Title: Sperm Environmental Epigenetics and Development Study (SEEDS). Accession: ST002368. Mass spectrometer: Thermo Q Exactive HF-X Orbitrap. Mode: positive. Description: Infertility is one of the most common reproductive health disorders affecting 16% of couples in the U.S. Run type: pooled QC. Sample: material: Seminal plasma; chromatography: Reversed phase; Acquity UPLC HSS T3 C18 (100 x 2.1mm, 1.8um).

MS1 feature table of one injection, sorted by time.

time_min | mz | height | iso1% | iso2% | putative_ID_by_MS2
12.07 | 149.012 | 1.0e8 | - | - |
12.07 | 139.073 | 7.5e7 | - | - |
12.07 | 164.985 | 4.4e7 | - | - |
12.07 | 118.123 | 3.1e7 | - | - |
12.14 | 116.986 | 5.7e7 | - | - |
12.14 | 377.230 | 5.7e7 | 22 | - |
12.19 | 329.172 | 3.8e7 | - | - |
12.21 | 375.214 | 8.2e8 | 21 | 2 |
12.21 | 317.211 | 4.2e8 | 22 | - | C20H29O3+
12.21 | 335.222 | 4.0e8 | 22 | - | C20H31O4+
12.21 | 299.201 | 2.9e8 | 21 | - | C20H27O2+
12.21 | 281.190 | 4.1e7 | - | - | C20H25O+
12.21 | 349.237 | 3.0e7 | - | - | C21H33O4+
12.21 | 271.206 | 2.8e7 | - | - |
12.30 | 149.012 | 9.8e7 | - | - |
12.30 | 139.073 | 7.3e7 | - | - |
12.30 | 116.986 | 5.7e7 | - | - |
12.30 | 166.985 | 3.8e7 | - | - |
12.30 | 118.123 | 3.0e7 | - | - |
12.38 | 348.990 | 3.2e7 | - | - |
12.38 | 350.987 | 3.1e7 | - | - |
12.40 | 377.230 | 8.6e8 | 22 | - |
12.40 | 337.237 | 4.1e8 | 22 | - | C20H33O4+
12.40 | 319.227 | 3.3e8 | 22 | - | C20H31O3+
12.40 | 301.216 | 3.3e8 | 22 | 2 |
12.40 | 333.242 | 5.2e7 | - | - |
12.40 | 351.253 | 5.2e7 | - | - |
12.40 | 291.232 | 3.0e7 | - | - | C19H31O2+
12.44 | 288.290 | 9.0e7 | 19 | 1 |
12.44 | 398.241 | 6.1e7 | 23 | - |
12.44 | 376.259 | 2.8e7 | - | - | C21H34N3O3+
12.46 | 116.986 | 4.8e7 | - | - |
12.49 | 303.232 | 3.7e7 | - | - |
12.54 | 116.986 | 5.4e7 | - | - |
12.64 | 149.012 | 1.1e8 | - | - |
12.64 | 139.073 | 8.0e7 | - | - |
12.64 | 116.986 | 5.7e7 | - | - |
12.69 | 288.290 | 7.6e7 | 18 | 1 |
12.72 | 195.102 | 3.0e7 | - | - |
12.75 | 249.110 | 5.8e7 | - | - |
12.79 | 116.986 | 5.6e7 | - | - |
12.92 | 357.203 | 2.3e8 | 22 | 2 |
12.92 | 317.211 | 9.7e7 | 21 | 2 |
12.92 | 149.012 | 8.3e7 | - | - |
12.92 | 299.200 | 8.2e7 | 22 | - | C20H27O2+
13.00 | 335.221 | 5.9e7 | 22 | - |
13.00 | 239.162 | 4.6e7 | 12 | - |
13.03 | 118.123 | 3.3e7 | - | - |
13.05 | 116.986 | 5.4e7 | - | - |
13.10 | 301.216 | 3.5e7 | 21 | - |
13.13 | 359.219 | 5.9e7 | 21 | - |
13.18 | 118.123 | 3.5e7 | - | - |
13.36 | 116.986 | 5.3e7 | - | - |
13.41 | 249.182 | 3.9e7 | - | - |
13.44 | 316.321 | 4.8e7 | 20 | - |
13.49 | 139.073 | 8.6e7 | - | - |
13.49 | 116.986 | 5.4e7 | - | - |
13.55 | 249.182 | 6.5e7 | 15 | - |
13.62 | 316.321 | 5.2e7 | 20 | - |
13.68 | 149.012 | 1.1e8 | - | - |
13.70 | 116.986 | 5.2e7 | - | - |
13.70 | 166.985 | 5.2e7 | - | - |
13.70 | 164.985 | 4.9e7 | - | - |
13.80 | 116.986 | 4.4e7 | - | - |
13.85 | 149.012 | 1.0e8 | - | - |
13.85 | 235.169 | 3.4e7 | 16 | - |
13.88 | 139.073 | 8.8e7 | - | - |
13.88 | 164.985 | 4.8e7 | - | - |
13.93 | 149.012 | 9.1e7 | - | - |
14.04 | 118.123 | 3.6e7 | - | - |
14.20 | 118.123 | 3.3e7 | - | - |
14.25 | 149.012 | 8.9e7 | - | - |
14.25 | 139.073 | 8.9e7 | - | - |
14.25 | 120.979 | 2.9e7 | - | - |
14.30 | 118.123 | 3.4e7 | - | - |
14.33 | 335.125 | 1.8e8 | 21 | - |
14.33 | 149.023 | 3.4e7 | 10 | - |
14.33 | 91.054 | 2.9e7 | - | - |
14.35 | 116.986 | 4.4e7 | - | - |
14.35 | 118.123 | 3.9e7 | - | - |
14.38 | 120.980 | 2.8e7 | - | - |
14.41 | 301.141 | 1.2e8 | 17 | 1 |
14.54 | 139.073 | 8.1e7 | - | - |
14.57 | 149.012 | 7.2e7 | - | - |
14.65 | 149.012 | 7.4e7 | - | - |
14.65 | 118.123 | 4.0e7 | - | - |
14.70 | 164.985 | 5.1e7 | - | - |
14.81 | 139.073 | 8.6e7 | - | - |
14.83 | 149.012 | 7.4e7 | - | - |
14.88 | 118.123 | 4.1e7 | - | - |
14.94 | 118.123 | 4.0e7 | - | - |
14.99 | 405.261 | 5.2e7 | - | - |
15.04 | 309.204 | 4.5e7 | - | - |
15.06 | 357.279 | 4.0e8 | 26 | - |
15.06 | 415.282 | 2.3e8 | - | - |
15.06 | 493.314 | 1.1e8 | - | - |
15.13 | 669.419 | 4.1e7 | - | - |
15.18 | 87.080 | 3.1e7 | - | - |
15.29 | 118.123 | 4.4e7 | - | - |
15.34 | 139.073 | 7.4e7 | - | - |
15.34 | 87.081 | 3.7e7 | - | - |
15.34 | 120.979 | 3.2e7 | - | - |
15.42 | 87.081 | 3.8e7 | - | - |
15.44 | 118.123 | 4.8e7 | - | - |
15.47 | 120.979 | 3.1e7 | - | - |
15.52 | 325.235 | 4.5e8 | - | - |
15.52 | 285.242 | 6.6e7 | - | - | C17H33O3+
15.55 | 120.980 | 3.0e7 | - | - |
15.60 | 166.985 | 6.3e7 | - | - |
15.60 | 164.985 | 5.0e7 | - | - |
15.60 | 134.118 | 3.0e7 | - | - |
15.68 | 496.340 | 3.7e8 | 26 | - | LPC 16:0, C24H50NO7P [M+H]+
15.73 | 87.080 | 5.6e7 | - | - |
15.73 | 164.985 | 4.4e7 | - | - |
15.75 | 120.979 | 2.9e7 | - | - |
15.83 | 139.073 | 5.3e7 | - | - |
15.86 | 480.309 | 4.8e7 | 25 | - | LPE 18:1, C23H46NO7P [M+H]+
15.88 | 339.250 | 3.1e7 | - | - |
15.91 | 166.985 | 6.4e7 | - | - |
15.91 | 118.123 | 5.2e7 | - | - |
15.91 | 120.979 | 3.3e7 | - | - |
15.91 | 134.118 | 3.2e7 | - | - |
15.99 | 438.298 | 5.9e7 | - | - | LPE O-16:1, C21H44NO6P [M+H]+
16.06 | 353.266 | 7.0e8 | - | - |
16.06 | 313.274 | 3.5e8 | - | - |
16.06 | 666.435 | 3.9e7 | 34 | - |
16.11 | 464.314 | 3.0e7 | 25 | - | C23H47NO6P+
16.14 | 87.080 | 7.2e7 | - | - |
16.18 | 353.266 | 4.6e9 | 21 | 2 |
16.18 | 313.273 | 1.9e9 | 20 | 2 |
16.18 | 331.284 | 1.1e9 | 21 | - |
16.18 | 239.237 | 1.4e8 | - | - | C16H31O+
16.18 | 271.263 | 7.4e7 | - | - | C17H35O2+
16.18 | 95.086 | 4.1e7 | - | - |
16.18 | 109.101 | 3.1e7 | - | - |
16.22 | 139.073 | 3.4e7 | - | - |
16.27 | 482.324 | 1.4e8 | 26 | - |
16.27 | 524.371 | 6.5e7 | - | - | LPC 18:0, C26H54NO7P [M+H]+
16.30 | 118.123 | 5.6e7 | - | - |
16.35 | 166.985 | 7.0e7 | - | - |
16.35 | 164.985 | 4.7e7 | - | - |
16.35 | 139.073 | 4.2e7 | - | - |
16.35 | 134.118 | 3.5e7 | - | - |
16.35 | 167.983 | 2.9e7 | - | - |
16.35 | 168.980 | 2.8e7 | - | - |
16.38 | 379.282 | 1.3e8 | 22 | 2 |
16.38 | 87.080 | 8.2e7 | - | - |
16.40 | 457.329 | 4.4e7 | - | - |
16.45 | 367.282 | 7.4e7 | 21 | - |
16.50 | 87.080 | 9.1e7 | - | - |
16.50 | 118.123 | 6.4e7 | - | - |
16.50 | 164.985 | 5.0e7 | - | - |
16.50 | 167.983 | 4.4e7 | - | - |
16.50 | 134.118 | 4.0e7 | - | - |
16.50 | 139.073 | 3.8e7 | - | - |
16.50 | 120.979 | 3.8e7 | - | - |
16.50 | 168.980 | 3.3e7 | - | - |
16.50 | 466.329 | 3.0e7 | - | - | C23H48NO6P [M+H]+
16.53 | 129.030 | 2.9e7 | - | - |
16.58 | 120.979 | 3.0e7 | - | - |
16.68 | 381.297 | 3.6e9 | 23 | 3 |
16.68 | 341.305 | 5.1e8 | 23 | 2 |
16.68 | 359.315 | 3.1e8 | 23 | 2 |
16.68 | 739.606 | 6.6e7 | 42 | - |
16.68 | 267.268 | 4.6e7 | 19 | - | C18H35O+
16.68 | 95.323 | 3.7e7 | - | - |
16.68 | 566.930 | 3.3e7 | - | - |
16.70 | 95.323 | 2.8e7 | - | - |
16.78 | 87.081 | 9.0e7 | - | - |
16.80 | 134.118 | 4.9e7 | - | - |
16.80 | 168.980 | 4.4e7 | - | - |
16.80 | 129.030 | 2.8e7 | 2 | - |
16.86 | 87.081 | 9.6e7 | - | - |
16.88 | 413.266 | 1.4e8 | 25 | - |
16.91 | 166.985 | 1.2e8 | - | - |
16.91 | 87.081 | 9.1e7 | - | - |
16.91 | 167.983 | 7.8e7 | - | - |
16.91 | 120.980 | 6.2e7 | - | - |
16.96 | 164.985 | 5.8e7 | - | - |
17.04 | 667.528 | 3.7e7 | 46 | 10 |
17.07 | 338.341 | 2.3e8 | - | - | C22H44NO+
17.07 | 118.123 | 9.2e7 | - | - |
17.14 | 166.985 | 1.7e8 | - | - |
17.14 | 167.983 | 1.1e8 | 3 | - |
17.14 | 199.011 | 3.5e7 | - | - |
17.20 | 120.980 | 8.8e7 | - | - |
17.20 | 134.118 | 5.5e7 | - | - |
17.20 | 643.527 | 4.8e7 | 44 | 9 |
17.25 | 441.298 | 8.2e7 | 27 | 4 |
17.25 | 134.118 | 5.7e7 | - | - |
17.33 | 166.985 | 2.0e8 | 3 | 2 |
17.33 | 167.983 | 1.2e8 | 3 | - |
17.33 | 120.979 | 9.7e7 | - | - |
17.33 | 87.080 | 8.5e7 | - | - |
17.33 | 134.118 | 6.0e7 | - | - |
17.33 | 164.985 | 5.8e7 | - | - |
17.33 | 199.011 | 4.1e7 | - | - |
17.33 | 122.975 | 3.8e7 | - | - |
17.33 | 192.008 | 3.0e7 | - | - |
17.33 | 83.060 | 2.9e7 | - | - |
17.46 | 134.118 | 5.1e7 | - | - |
17.51 | 118.123 | 9.1e7 | - | - |
17.54 | 167.983 | 1.2e8 | - | - |
17.59 | 120.980 | 1.0e8 | - | - |
17.59 | 122.975 | 3.9e7 | - | - |
17.62 | 166.985 | 2.1e8 | - | - |
17.62 | 168.980 | 8.3e7 | - | - |
17.62 | 164.985 | 5.5e7 | - | - |
17.62 | 129.030 | 2.8e7 | - | - |
17.64 | 122.975 | 3.8e7 | - | - |
17.75 | 164.985 | 5.3e7 | - | - |
17.77 | 166.985 | 2.1e8 | - | - |
17.77 | 167.983 | 1.3e8 | - | - |
17.77 | 120.979 | 1.1e8 | - | - |
17.77 | 134.118 | 6.1e7 | - | - |
17.77 | 199.011 | 4.5e7 | - | - |
17.77 | 121.987 | 2.9e7 | - | - |
17.80 | 122.975 | 4.1e7 | - | - |
17.83 | 120.979 | 1.0e8 | - | - |
17.85 | 703.575 | 7.0e7 | 43 | 9 |
17.85 | 118.123 | 4.0e7 | - | - |
17.88 | 725.557 | 3.0e7 | 42 | - |
17.91 | 166.985 | 2.1e8 | - | - |
17.91 | 167.983 | 1.3e8 | - | - |
17.96 | 122.975 | 4.0e7 | - | - |
17.96 | 619.527 | 4.0e7 | 38 | 8 |
18.04 | 118.123 | 9.5e7 | - | - |
18.04 | 104.107 | 3.0e7 | - | - |
18.12 | 167.983 | 1.4e8 | 3 | - |
18.12 | 134.118 | 6.2e7 | - | - |
18.12 | 164.985 | 5.7e7 | - | - |
18.12 | 122.975 | 4.6e7 | - | - |
18.14 | 118.123 | 1.0e8 | - | - |
18.14 | 87.080 | 8.2e7 | - | - |
18.14 | 192.008 | 4.3e7 | - | - |
18.17 | 168.980 | 9.5e7 | - | - |
18.20 | 199.011 | 4.9e7 | - | - |
18.22 | 560.502 | 3.2e7 | - | - |
18.30 | 167.983 | 1.4e8 | 3 | - |
18.30 | 134.118 | 6.1e7 | - | - |
18.30 | 192.008 | 4.3e7 | - | - |
18.33 | 122.975 | 4.8e7 | - | - |
18.33 | 121.987 | 3.2e7 | - | - |
18.38 | 166.985 | 2.6e8 | 3 | 38 |
18.38 | 120.979 | 1.2e8 | - | - |
18.38 | 164.985 | 5.8e7 | - | - |
18.38 | 199.011 | 5.1e7 | - | - |
18.38 | 192.008 | 4.5e7 | - | - |
18.46 | 369.351 | 1.7e8 | 29 | - |
18.46 | 756.552 | 6.4e7 | - | - |
18.49 | 134.117 | 3.9e7 | - | - |
18.49 | 750.544 | 2.9e7 | 46 | - | C43H77NO7P+
18.57 | 167.983 | 1.3e8 | - | - |
18.57 | 118.123 | 9.7e7 | - | - |
18.57 | 134.118 | 5.5e7 | - | - |
18.57 | 121.987 | 3.5e7 | - | - |
18.59 | 166.985 | 2.6e8 | - | - |
18.59 | 120.979 | 1.3e8 | - | - |
18.59 | 168.980 | 1.0e8 | - | - |
18.59 | 164.985 | 6.0e7 | - | - |
18.59 | 199.011 | 5.5e7 | - | - |
18.59 | 760.586 | 2.8e7 | 46 | - | PC 34:1, C42H82NO8P [M+H]+
18.65 | 122.975 | 4.9e7 | - | - |
18.67 | 120.980 | 1.3e8 | - | - |
18.67 | 118.123 | 1.0e8 | - | - |
18.67 | 87.080 | 7.8e7 | - | - |
18.67 | 164.985 | 6.2e7 | - | - |
18.67 | 134.118 | 6.2e7 | - | - |
18.78 | 118.123 | 9.6e7 | - | - |
18.81 | 122.975 | 5.5e7 | - | - |
18.81 | 121.987 | 3.6e7 | - | - |
18.86 | 120.979 | 1.6e8 | - | - |
18.91 | 167.983 | 1.4e8 | - | - |
18.91 | 168.980 | 1.3e8 | - | - |
18.91 | 87.080 | 8.2e7 | - | - |
18.91 | 199.011 | 6.6e7 | - | - |
18.91 | 134.118 | 6.2e7 | - | - |
18.91 | 192.008 | 4.9e7 | - | - |
18.91 | 83.060 | 3.1e7 | - | - |
18.91 | 134.959 | 2.9e7 | - | - |
18.94 | 166.985 | 3.3e8 | - | - |
19.02 | 120.980 | 1.6e8 | - | - |
19.02 | 87.081 | 8.0e7 | - | - |
19.04 | 685.436 | 3.6e7 | 44 | 11 |
19.12 | 87.081 | 7.6e7 | - | - |
19.20 | 153.006 | 3.2e7 | - | - |
19.31 | 122.975 | 7.0e7 | - | - |
19.31 | 121.987 | 4.6e7 | - | - |
19.34 | 134.959 | 3.1e7 | - | - |
19.36 | 120.980 | 1.9e8 | - | - |
19.36 | 122.975 | 7.1e7 | - | - |
19.36 | 129.030 | 3.1e7 | - | - |
